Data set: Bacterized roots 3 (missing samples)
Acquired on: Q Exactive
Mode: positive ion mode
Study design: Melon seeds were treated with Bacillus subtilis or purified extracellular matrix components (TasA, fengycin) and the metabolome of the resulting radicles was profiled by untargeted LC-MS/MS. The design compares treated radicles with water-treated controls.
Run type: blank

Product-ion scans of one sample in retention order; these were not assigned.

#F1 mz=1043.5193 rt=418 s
91.0568 138
93.0359 55
99.9863 40
109.0998 39
127.9611 47
142.1700 46
147.1188 52
277.8518 50
466.8696 46
1043.5157 999

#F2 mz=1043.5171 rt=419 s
91.0569 144
147.1191 68
200.9934 48
375.3724 58
450.4368 69
1043.5156 999

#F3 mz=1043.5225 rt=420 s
91.0568 108
93.0361 68
116.8973 52
324.8621 47
378.3592 50
381.7615 49
479.9176 57
752.1364 54
1016.9822 61
1043.5145 999

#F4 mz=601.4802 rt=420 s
197.0102 153
198.9896 113
213.0052 321
214.9844 442
229.0000 999
232.9951 263
247.0102 361
248.9901 127
267.0884 107
601.4778 720

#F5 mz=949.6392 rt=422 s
75.0258 188
77.0414 251
79.0207 139
83.0851 155
91.0568 999
93.0360 559
105.0724 332
133.1034 140
147.1190 723
933.6111 225

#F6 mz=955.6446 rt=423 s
91.0572 162
147.1197 110
218.0540 67
254.9612 96
254.9984 139
268.9777 182
677.4775 66
919.6232 67
937.6463 362
955.6334 999

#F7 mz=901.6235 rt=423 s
91.0568 239
147.1190 371
214.9836 198
228.9998 669
229.9995 213
247.0112 211
254.9610 199
433.2957 999
434.2979 932
580.3734 209

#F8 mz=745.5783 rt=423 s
240.9818 660
254.9612 999
254.9975 674
256.9769 419
268.9764 469
270.9922 261
274.9868 274
325.0750 494
339.0912 282
409.1685 257

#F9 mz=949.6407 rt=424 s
75.0258 204
77.0415 269
79.0207 149
83.0851 159
91.0568 999
93.0360 562
105.0723 346
133.1035 163
147.1189 667
933.6124 197

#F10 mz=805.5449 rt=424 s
91.0568 190
300.9485 579
302.9635 245
314.9635 607
316.9432 999
316.9799 248
330.9586 524
334.9533 248
385.0420 285
401.0291 207

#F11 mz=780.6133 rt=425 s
197.0101 97
213.0052 172
214.9843 235
229.0000 637
232.9948 103
247.0105 175
254.9609 137
281.1031 124
433.2953 348
601.4819 999

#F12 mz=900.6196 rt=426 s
147.1191 146
213.0047 127
214.9844 160
229.0000 403
247.0100 123
254.9609 147
267.0877 126
281.1034 125
433.2957 999
579.3718 158

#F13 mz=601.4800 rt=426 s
197.0100 176
198.9897 109
213.0049 299
214.9845 436
228.9999 999
232.9947 221
247.0104 397
248.9903 110
281.1038 135
601.4790 888

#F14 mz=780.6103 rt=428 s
213.0051 203
214.9842 251
229.0001 734
232.9947 162
247.0104 180
254.9608 182
267.0883 124
281.1039 137
433.2950 393
601.4822 999

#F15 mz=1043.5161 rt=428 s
91.0570 110
106.8733 50
147.1190 68
217.7886 44
969.1100 60
996.2076 56
1043.5148 999

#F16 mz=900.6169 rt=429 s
147.1191 145
213.0049 159
214.9851 130
228.9999 506
247.0103 141
254.9608 156
281.1029 124
325.0751 123
433.2954 999
579.3728 131

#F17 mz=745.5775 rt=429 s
240.9819 643
254.9613 999
254.9975 701
256.9769 395
268.9766 489
270.9924 259
272.9715 269
274.9871 283
325.0751 504
339.0912 252

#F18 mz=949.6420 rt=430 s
75.0258 237
77.0415 266
91.0568 999
93.0361 489
95.0152 143
105.0724 364
114.0727 152
147.1190 711
170.1342 140
933.6143 237

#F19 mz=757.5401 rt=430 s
254.9613 498
254.9976 999
268.9766 892
270.9924 551
289.0028 221
339.0906 630
341.1067 221
423.1838 522
425.2006 321
509.2927 587

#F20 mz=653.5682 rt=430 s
91.0569 19
147.1190 18
151.0236 20
153.0028 42
155.0180 63
167.0180 85
169.0334 129
171.0128 246
185.0285 510
653.5671 999

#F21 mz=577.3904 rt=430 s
240.9819 607
254.9612 999
254.9973 583
256.9768 299
268.9765 439
272.9710 270
274.9868 320
325.0751 761
339.0906 483
409.1688 614

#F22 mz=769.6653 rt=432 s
197.0099 168
198.9896 108
213.0052 307
214.9843 363
229.0000 999
230.9799 81
232.9953 216
247.0107 310
248.9894 96
769.6696 907

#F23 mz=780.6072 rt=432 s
197.0104 114
213.0051 202
214.9845 190
229.0001 621
232.9952 111
247.0105 218
254.9611 124
254.9969 133
433.2955 358
601.4822 999

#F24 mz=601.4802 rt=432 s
197.0100 162
213.0053 279
214.9845 422
229.0001 999
230.9789 100
232.9949 256
247.0103 330
248.9894 100
281.1035 93
601.4786 779

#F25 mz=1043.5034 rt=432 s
83.0853 56
91.0569 137
91.0786 55
91.8697 45
311.7271 48
458.0061 55
1043.5156 999

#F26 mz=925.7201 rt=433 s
91.0568 720
147.1188 593
229.0002 319
254.9612 564
254.9977 999
268.9765 955
270.9919 516
289.0034 244
339.0904 370
677.4772 342

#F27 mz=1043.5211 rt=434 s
91.0567 157
105.0727 55
160.7956 53
863.5347 58
1004.8983 66
1043.5148 999

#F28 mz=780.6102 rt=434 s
213.0054 171
214.9842 267
229.0000 663
232.9946 118
240.9825 97
247.0106 173
254.9615 115
433.2956 363
601.4824 999
747.5563 110

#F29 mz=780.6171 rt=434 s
197.0102 107
213.0046 144
214.9845 246
229.0001 684
247.0111 185
254.9615 133
254.9968 112
283.0836 100
433.2957 371
601.4822 999

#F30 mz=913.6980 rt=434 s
91.0569 67
93.0361 59
147.1190 51
240.9827 69
254.9619 105
254.9980 108
268.9771 39
274.9886 46
627.2924 33
913.6941 999

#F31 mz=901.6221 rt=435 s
91.0568 243
147.1190 394
214.9843 188
228.9999 575
230.0000 190
247.0103 228
254.9599 176
433.2953 999
434.2970 955
580.3702 185

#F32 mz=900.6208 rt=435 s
147.1192 168
213.0051 106
214.9845 123
229.0002 437
247.0105 110
254.9610 106
281.1041 104
325.0747 110
433.2956 999
579.3723 146

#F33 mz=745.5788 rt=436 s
240.9818 645
254.9612 999
254.9975 706
256.9769 421
268.9766 504
270.9921 266
274.9870 326
325.0753 485
339.0913 275
409.1686 302

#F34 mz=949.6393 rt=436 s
75.0258 205
77.0415 253
83.0852 142
91.0568 999
93.0361 496
105.0723 347
114.0727 136
147.1190 715
170.1349 131
933.6106 154

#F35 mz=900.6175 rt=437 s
147.1189 114
213.0053 119
214.9843 106
229.0000 385
247.0110 106
254.9607 131
281.1035 101
325.0750 131
433.2955 999
579.3706 154

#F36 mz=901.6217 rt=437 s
91.0568 230
147.1190 381
213.0061 181
214.9844 211
228.9999 629
229.9993 179
247.0110 185
325.0756 176
433.2955 999
434.2974 926

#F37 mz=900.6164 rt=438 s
147.1191 136
213.0051 114
214.9844 159
229.0000 424
247.0105 125
254.9611 123
281.1034 108
325.0747 131
433.2955 999
579.3710 117

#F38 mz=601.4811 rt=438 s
197.0104 187
198.9896 123
213.0052 282
214.9844 395
229.0000 999
232.9948 228
247.0107 329
248.9905 113
281.1026 108
601.4793 721

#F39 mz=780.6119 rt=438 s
197.0101 121
213.0052 212
214.9846 255
229.0002 721
232.9953 101
247.0102 158
254.9614 135
281.1032 129
433.2960 335
601.4822 999

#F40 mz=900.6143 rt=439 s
147.1191 147
213.0057 112
214.9845 129
229.0001 439
247.0110 105
254.9614 114
281.1035 116
325.0757 112
433.2959 999
579.3712 158

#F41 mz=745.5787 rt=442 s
240.9819 713
254.9620 999
254.9982 651
256.9776 376
268.9767 538
270.9926 274
274.9874 288
325.0754 458
339.0923 288
409.1686 259

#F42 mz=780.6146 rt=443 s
213.0049 153
214.9842 198
229.0000 570
232.9951 108
247.0107 151
254.9619 124
254.9974 119
281.1039 113
433.2953 304
601.4823 999

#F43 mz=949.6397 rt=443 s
75.0258 192
77.0415 283
83.0851 152
91.0568 999
93.0361 518
105.0724 355
114.0728 144
133.1034 181
147.1191 677
933.6104 225

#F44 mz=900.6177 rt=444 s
147.1190 163
213.0054 108
214.9846 137
229.0000 399
247.0104 111
254.9609 119
281.1039 137
325.0754 124
433.2954 999
579.3716 124

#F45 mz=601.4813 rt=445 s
197.0103 157
198.9887 103
213.0051 243
214.9844 400
229.0001 999
232.9948 225
247.0106 336
248.9897 105
281.1037 129
601.4794 819

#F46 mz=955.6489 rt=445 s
91.0569 143
93.0359 74
147.1187 81
254.9599 47
254.9969 115
268.9755 84
579.3267 56
919.6258 81
937.6421 335
955.6422 999

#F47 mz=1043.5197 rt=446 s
91.0568 147
91.8633 56
105.0724 56
147.1187 58
224.0027 46
300.1778 47
775.6312 58
927.7587 59
997.2896 57
1043.5165 999

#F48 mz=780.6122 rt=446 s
213.0054 225
214.9845 268
229.0001 671
232.9953 130
247.0106 205
254.9609 96
254.9978 104
281.1040 97
433.2952 377
601.4825 999

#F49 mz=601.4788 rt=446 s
197.0102 151
198.9897 118
213.0050 305
214.9845 445
229.0002 999
232.9953 206
247.0105 326
267.0879 102
281.1027 116
601.4797 886

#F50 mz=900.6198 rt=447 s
147.1191 161
213.0051 133
214.9844 119
229.0002 372
254.9611 110
267.0884 108
281.1036 116
325.0753 123
433.2959 999
579.3724 120

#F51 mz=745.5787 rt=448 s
240.9820 689
254.9621 999
254.9982 729
256.9777 360
268.9768 480
270.9925 266
272.9726 272
274.9874 287
325.0753 438
409.1688 274

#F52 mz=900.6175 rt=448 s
147.1191 139
213.0052 114
229.0001 384
247.0112 124
254.9608 129
267.0884 132
281.1023 105
325.0752 124
433.2958 999
579.3713 108

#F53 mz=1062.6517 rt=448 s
75.0261 199
77.0415 275
79.0211 203
91.0568 999
93.0361 455
105.0724 295
147.1191 564
923.5010 196
993.5720 230
1009.5988 139

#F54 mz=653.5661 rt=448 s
147.1188 19
153.0024 29
155.0183 63
167.0178 78
169.0338 131
171.0129 237
185.0284 471
207.0858 18
419.2995 20
653.5674 999

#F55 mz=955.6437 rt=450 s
91.0567 71
147.1188 60
254.9966 99
268.9758 80
270.9917 44
579.3224 66
891.6033 51
919.6200 100
937.6429 373
955.6408 999

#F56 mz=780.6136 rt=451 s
197.0105 113
213.0050 222
214.9845 257
229.0000 618
247.0099 173
254.9610 161
267.0888 117
281.1035 104
433.2956 366
601.4824 999

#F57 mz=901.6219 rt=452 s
91.0569 218
147.1190 357
213.0051 178
214.9841 298
229.0001 682
230.0002 177
254.9606 208
325.0750 215
433.2957 999
434.2981 907

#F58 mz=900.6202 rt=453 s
147.1191 142
213.0049 125
214.9843 143
229.0001 436
247.0107 113
254.9609 123
325.0755 112
433.2956 999
509.2937 93
579.3723 156

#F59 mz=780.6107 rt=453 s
197.0098 111
213.0055 194
214.9844 260
229.0001 624
232.9941 117
247.0102 189
254.9608 122
281.1040 123
433.2954 356
601.4824 999

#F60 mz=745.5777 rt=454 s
240.9819 668
254.9613 999
254.9975 667
256.9769 365
268.9767 517
270.9923 256
274.9872 290
325.0752 477
339.0912 281
409.1686 278

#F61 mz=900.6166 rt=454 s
147.1190 162
214.9846 165
229.0002 452
247.0106 144
254.9608 149
281.1028 131
325.0755 134
433.2956 999
509.2909 128
579.3715 187

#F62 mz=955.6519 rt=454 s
91.0565 114
93.0357 52
200.0601 52
254.9959 78
268.9758 90
579.3243 56
891.5950 51
919.6165 54
937.6409 350
955.6386 999

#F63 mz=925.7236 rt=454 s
91.0568 757
147.1191 825
228.9994 314
254.9614 519
254.9976 999
268.9766 905
270.9929 425
339.0911 324
602.4867 347
677.4822 351

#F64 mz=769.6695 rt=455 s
197.0106 141
198.9897 100
213.0050 328
214.9846 440
229.0002 999
230.9801 97
232.9952 249
247.0105 304
248.9895 103
769.6696 934

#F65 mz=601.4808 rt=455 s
197.0104 174
198.9892 113
213.0052 280
214.9844 392
229.0002 999
232.9949 230
247.0107 363
248.9895 112
281.1039 130
601.4800 846

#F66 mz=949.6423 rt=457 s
75.0258 178
77.0415 278
79.0206 188
83.0851 146
91.0568 999
93.0361 473
105.0724 342
147.1191 661
170.1348 142
933.6085 233

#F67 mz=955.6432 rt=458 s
91.0571 132
93.0360 61
254.9597 69
254.9960 101
268.9764 67
376.9442 45
891.5944 46
919.6340 65
937.6440 380
955.6401 999

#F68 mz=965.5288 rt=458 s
77.0414 49
79.0208 36
91.0570 136
93.0360 56
105.0723 38
147.1189 138
229.0001 79
232.9957 30
601.4856 76
965.5399 999

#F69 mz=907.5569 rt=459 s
91.0567 145
171.0132 207
197.0107 169
213.0052 264
214.9841 298
229.0001 865
247.0090 258
281.1035 172
433.2960 606
601.4821 999

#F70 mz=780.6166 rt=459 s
213.0053 185
214.9843 229
229.0001 624
232.9951 128
247.0100 175
254.9614 152
267.0878 99
281.1033 98
433.2956 356
601.4826 999

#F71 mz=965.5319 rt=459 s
91.0569 94
93.0362 43
105.0722 57
147.1189 130
176.8705 31
214.9845 38
229.0002 120
433.2977 52
601.4841 72
965.5418 999

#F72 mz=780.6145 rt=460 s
213.0047 210
214.9845 226
229.0002 748
232.9946 122
247.0107 232
254.9610 147
254.9972 115
281.1029 116
433.2954 385
601.4824 999

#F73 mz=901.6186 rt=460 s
91.0568 277
147.1193 384
213.0055 193
214.9843 217
228.9999 757
230.0005 190
254.9622 233
433.2956 999
434.2971 892
901.6093 389

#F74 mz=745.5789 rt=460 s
240.9821 673
254.9614 999
254.9976 659
256.9769 397
268.9768 512
270.9926 267
272.9716 265
274.9873 270
325.0754 468
339.0912 268

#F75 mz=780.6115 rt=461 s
197.0105 99
213.0054 181
214.9842 226
229.0002 664
232.9951 121
247.0108 169
254.9601 111
281.1032 113
433.2961 330
601.4826 999

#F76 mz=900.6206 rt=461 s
147.1192 115
213.0050 150
214.9847 166
229.0005 418
247.0104 120
254.9608 130
325.0747 128
409.1677 106
433.2958 999
579.3703 132

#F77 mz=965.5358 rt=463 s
90.9763 152
104.8802 71
158.9632 70
187.9145 74
216.9218 102
226.9508 230
459.1632 70
534.4617 64
717.9939 60
965.5431 999

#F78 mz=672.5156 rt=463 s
80.9476 76
114.0365 296
120.0106 91
122.0262 123
132.0471 182
160.0417 999
178.0521 426
216.9215 116
358.2393 98
416.2803 102

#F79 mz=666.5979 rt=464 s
90.9761 54
153.0025 103
155.0181 212
171.0129 999
172.9922 23
194.0286 50
389.2879 20
391.3040 218
407.2983 42
643.5830 190

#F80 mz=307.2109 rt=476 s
84.9594 44
153.0025 116
155.0181 203
171.0129 999
221.1015 72
223.1165 120
239.1114 410
255.8796 78
260.8764 44
307.2102 263

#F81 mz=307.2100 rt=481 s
137.0080 26
153.0023 114
155.0180 178
171.0128 999
221.1010 43
223.1172 116
239.1115 400
255.8808 42
289.2001 26
307.2098 325

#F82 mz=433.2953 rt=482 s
197.0109 153
198.9895 118
213.0052 362
214.9843 474
229.0000 999
232.9951 200
247.0104 407
281.1039 216
283.0830 124
433.2961 630

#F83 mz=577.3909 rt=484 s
240.9821 551
254.9612 999
254.9974 599
256.9766 416
268.9767 511
270.9931 265
274.9866 276
325.0755 706
339.0896 307
409.1702 369

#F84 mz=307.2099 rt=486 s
153.0022 115
155.0180 184
171.0128 999
194.0288 23
221.1008 42
223.1168 123
239.1115 400
255.8790 24
289.2000 28
307.2100 371

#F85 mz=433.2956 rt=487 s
197.0100 201
213.0050 346
214.9846 449
229.0000 999
232.9952 282
247.0105 429
267.0884 228
281.1035 246
283.0827 173
433.2957 735

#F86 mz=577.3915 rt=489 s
240.9816 681
254.9613 999
254.9975 560
256.9770 435
268.9764 440
270.9931 241
274.9872 304
325.0754 600
339.0904 289
409.1689 504

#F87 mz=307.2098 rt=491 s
153.0023 106
155.0179 197
171.0128 999
221.1010 47
223.1166 129
237.9073 18
239.1115 424
255.8805 16
289.1990 24
307.2098 339

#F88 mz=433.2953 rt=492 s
197.0103 190
213.0051 379
214.9843 418
229.0000 999
232.9948 219
247.0103 376
267.0880 174
281.1036 174
283.0827 149
433.2954 622

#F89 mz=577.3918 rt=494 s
240.9820 780
254.9614 999
254.9976 691
256.9767 480
268.9763 544
270.9924 314
274.9872 328
325.0752 721
339.0913 365
409.1687 533

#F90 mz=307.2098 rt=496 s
153.0023 114
155.0180 178
171.0128 999
194.0288 23
221.1004 58
223.1167 108
239.1114 412
255.8804 19
289.1987 22
307.2101 333

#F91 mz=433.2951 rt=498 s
197.0105 178
198.9893 135
213.0051 308
214.9844 410
229.0001 999
232.9948 219
247.0105 433
267.0881 190
281.1039 197
433.2954 704

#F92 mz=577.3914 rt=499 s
240.9817 683
254.9613 999
254.9975 622
256.9768 379
268.9766 496
274.9875 226
325.0753 612
339.0913 358
409.1689 444
493.2624 251

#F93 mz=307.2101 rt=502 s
137.0077 19
153.0024 107
155.0180 185
171.0129 999
221.1006 53
223.1166 120
237.9067 16
239.1115 378
289.1998 20
307.2102 326

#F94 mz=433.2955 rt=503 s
197.0103 188
213.0051 298
214.9844 389
229.0000 999
232.9950 261
247.0103 342
267.0880 140
281.1032 167
283.0826 122
433.2955 628

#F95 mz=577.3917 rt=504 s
240.9818 583
254.9613 999
254.9976 614
256.9768 358
268.9768 424
270.9925 229
272.9714 223
325.0753 720
339.0911 339
409.1685 485

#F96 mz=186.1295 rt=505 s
75.0258 153
79.0206 348
84.9592 135
93.0360 426
95.0153 243
107.0516 107
145.1033 194
163.1138 999
181.1242 69
186.1298 67

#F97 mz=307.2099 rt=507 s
137.0080 19
153.0025 109
155.0180 186
171.0128 999
221.1008 58
223.1167 127
239.1114 436
262.1272 16
289.1989 32
307.2100 335

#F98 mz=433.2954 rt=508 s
197.0102 163
213.0050 340
214.9843 399
229.0000 999
232.9949 233
247.0106 370
267.0882 187
281.1036 197
283.0830 146
433.2954 677

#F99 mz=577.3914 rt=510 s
240.9821 638
254.9612 999
254.9975 600
256.9769 405
268.9767 436
270.9919 270
274.9874 331
325.0751 629
339.0914 290
409.1685 479

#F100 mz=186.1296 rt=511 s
75.0258 148
79.0207 372
84.9593 132
93.0361 421
95.0153 230
107.0515 85
145.1033 205
162.9909 70
163.1138 999
181.1238 66

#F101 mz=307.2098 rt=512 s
137.0074 15
153.0022 114
155.0181 195
171.0128 999
194.0282 15
221.1012 50
223.1167 113
239.1114 415
289.1997 21
307.2099 307

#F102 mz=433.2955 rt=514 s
197.0104 172
213.0051 294
214.9844 391
229.0000 999
232.9948 247
247.0104 369
267.0882 176
281.1033 182
283.0829 121
433.2955 655

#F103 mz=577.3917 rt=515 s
240.9819 683
254.9611 999
254.9974 602
256.9765 383
268.9765 434
274.9870 293
325.0752 575
339.0908 374
409.1687 485
493.2615 288

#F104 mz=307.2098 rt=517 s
137.0076 14
153.0023 119
155.0180 181
171.0128 999
194.0282 16
221.1007 54
223.1167 129
239.1113 408
289.1997 22
307.2098 330

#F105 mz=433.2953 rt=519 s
197.0102 156
198.9895 122
213.0052 300
214.9844 357
229.0000 999
232.9947 239
247.0105 354
267.0881 174
281.1035 223
433.2954 650

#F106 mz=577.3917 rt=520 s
240.9819 659
254.9611 999
254.9974 574
256.9767 420
268.9765 448
270.9922 236
274.9873 284
325.0754 680
339.0910 407
409.1689 556

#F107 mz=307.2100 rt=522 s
153.0023 107
155.0181 169
171.0128 999
194.0284 15
221.1011 44
223.1166 122
239.1115 414
255.8800 14
289.2006 26
307.2101 313

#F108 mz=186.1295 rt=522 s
75.0258 160
77.0050 73
79.0207 375
84.9593 200
93.0361 398
95.0153 235
107.0515 107
145.1035 215
162.9912 142
163.1139 999

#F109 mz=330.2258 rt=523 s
153.0025 110
155.0180 163
171.0128 999
221.1014 52
223.1169 104
237.9071 65
239.1113 413
265.9013 44
289.1969 20
307.2097 263

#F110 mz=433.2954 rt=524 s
197.0100 193
198.9894 132
213.0050 298
214.9842 416
229.0000 999
232.9947 243
247.0103 375
267.0880 194
281.1034 182
433.2952 571

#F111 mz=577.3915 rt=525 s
240.9818 695
254.9612 999
254.9976 557
256.9765 379
268.9763 459
272.9715 249
274.9871 240
325.0754 730
339.0911 348
409.1685 451

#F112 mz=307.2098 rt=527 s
137.0074 21
153.0024 106
155.0180 187
171.0128 999
194.0289 15
221.1010 64
223.1167 114
239.1114 425
289.1997 25
307.2098 340

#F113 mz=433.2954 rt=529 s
197.0104 165
213.0050 291
214.9842 390
229.0000 999
232.9948 229
247.0102 351
267.0882 161
281.1040 187
283.0838 126
433.2951 558

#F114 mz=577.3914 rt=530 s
240.9817 626
254.9612 999
254.9974 663
256.9769 400
268.9767 410
272.9713 264
274.9867 267
325.0751 680
339.0913 297
409.1689 511

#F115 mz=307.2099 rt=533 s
137.0077 18
153.0021 116
155.0179 174
171.0127 999
194.0286 22
221.1003 53
223.1168 125
239.1113 380
289.1994 25
307.2097 319

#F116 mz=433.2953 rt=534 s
197.0105 188
198.9896 126
213.0051 312
214.9843 363
229.0000 999
232.9953 267
247.0105 381
267.0887 183
281.1038 177
433.2955 644

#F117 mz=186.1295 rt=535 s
75.0258 183
77.0051 81
79.0207 379
84.9593 220
93.0361 409
95.0153 227
107.0515 122
145.1033 215
162.9910 142
163.1138 999

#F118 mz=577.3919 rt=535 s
240.9818 679
254.9612 999
254.9975 696
256.9767 415
268.9767 442
272.9720 284
274.9864 276
325.0750 691
339.0907 336
409.1691 546

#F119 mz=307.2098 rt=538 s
153.0022 91
155.0178 184
171.0127 999
194.0282 19
221.1007 55
223.1163 124
237.9069 14
239.1112 413
289.1997 28
307.2097 297

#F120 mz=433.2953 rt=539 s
197.0103 186
213.0052 322
214.9842 391
229.0000 999
232.9947 268
247.0105 383
267.0879 191
281.1037 160
283.0830 142
433.2952 708
